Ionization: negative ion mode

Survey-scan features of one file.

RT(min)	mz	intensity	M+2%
3.28	423.188	1.5e6	-
3.28	541.124	1.2e6	-
3.28	518.198	1.1e6	-
3.28	488.224	1.0e6	-
3.28	539.166	9.4e5	-
3.28	822.329	3.0e6	-
3.28	312.193	2.7e6	-
3.28	394.071	2.3e6	-
3.28	541.146	1.7e6	-
3.28	230.067	1.5e6	-
3.28	605.122	1.1e6	-
3.28	204.070	1.0e6	-
3.29	427.256	1.1e6	-
3.29	298.177	1.0e6	-
3.30	324.157	1.2e6	-
3.31	559.226	4.6e6	-
3.31	504.249	3.4e6	-
3.31	329.027	3.3e6	-
3.31	699.332	2.3e6	-
3.31	215.103	1.7e6	-
3.31	417.235	1.6e6	-
3.31	401.240	9.2e5	-
3.31	789.364	8.9e5	-
3.31	362.136	8.4e5	-
3.31	361.162	8.4e5	-
3.31	566.195	8.4e5	-
3.32	275.104	5.2e6	-
3.32	416.167	3.0e6	-
3.32	342.119	2.2e6	-
3.32	455.251	2.0e6	-
3.32	430.129	1.5e6	-
3.32	242.187	1.4e6	-
3.32	745.363	1.3e6	-
3.32	570.175	1.1e6	-
3.32	486.236	1.0e6	-
3.32	458.262	9.4e5	-
3.32	541.299	8.8e5	-
3.32	388.173	6.3e6	-
3.32	492.256	3.2e6	-
3.32	328.224	2.0e6	-
3.32	238.021	1.8e6	-
3.32	300.120	1.4e6	-
3.32	653.279	8.3e5	-
3.33	790.294	1.9e6	-
3.34	486.257	3.2e6	-
3.34	553.262	2.0e6	-
3.34	742.362	1.9e6	-
3.34	500.236	1.1e6	-
3.34	586.237	1.1e6	-
3.34	243.135	1.1e6	-
3.34	532.251	8.5e5	-
3.34	527.225	8.5e5	-
3.35	355.162	3.5e6	-
3.35	345.109	1.1e6	-
3.35	623.177	9.8e5	-
3.35	661.233	9.0e5	-
3.36	410.070	6.6e6	-
3.36	575.283	5.2e6	-
3.36	484.241	5.0e6	-
3.36	173.092	3.8e6	-
3.36	373.125	2.2e6	-
3.36	413.204	1.5e6	-
3.36	445.195	1.4e6	-
3.36	202.072	1.2e6	-
3.36	621.220	1.1e6	-
3.36	283.039	9.4e5	-
3.36	440.215	8.9e5	-
3.36	360.196	8.5e5	-
3.36	442.230	6.4e6	-
3.36	466.230	5.2e6	-
3.36	587.268	3.7e6	-
3.36	630.300	3.2e6	-
3.36	369.178	2.6e6	-
3.36	254.151	1.6e6	-
3.36	736.315	1.2e6	-
3.36	398.066	1.2e6	-
3.36	485.261	9.3e5	-
3.36	411.098	8.6e5	-
3.37	738.287	5.9e6	14
3.37	468.148	4.0e6	-
3.37	454.230	3.3e6	-
3.37	192.066	1.9e6	-
3.37	599.304	1.5e6	-
3.37	907.372	9.9e5	-
3.37	443.215	9.8e5	-
3.38	172.097	2.7e6	-
3.38	409.173	2.3e6	-
3.38	240.135	1.7e6	-
3.38	496.205	8.9e5	-
3.39	253.072	6.8e6	-
3.39	257.078	4.0e6	-
3.39	179.034	3.9e6	-
3.39	625.260	3.1e6	-
3.39	368.183	2.3e6	-
3.39	661.261	2.1e6	-
3.39	299.034	2.1e6	-
3.39	511.288	2.0e6	-
3.39	261.125	1.5e6	-
3.39	390.167	1.2e6	-
3.39	135.044	9.2e5	-
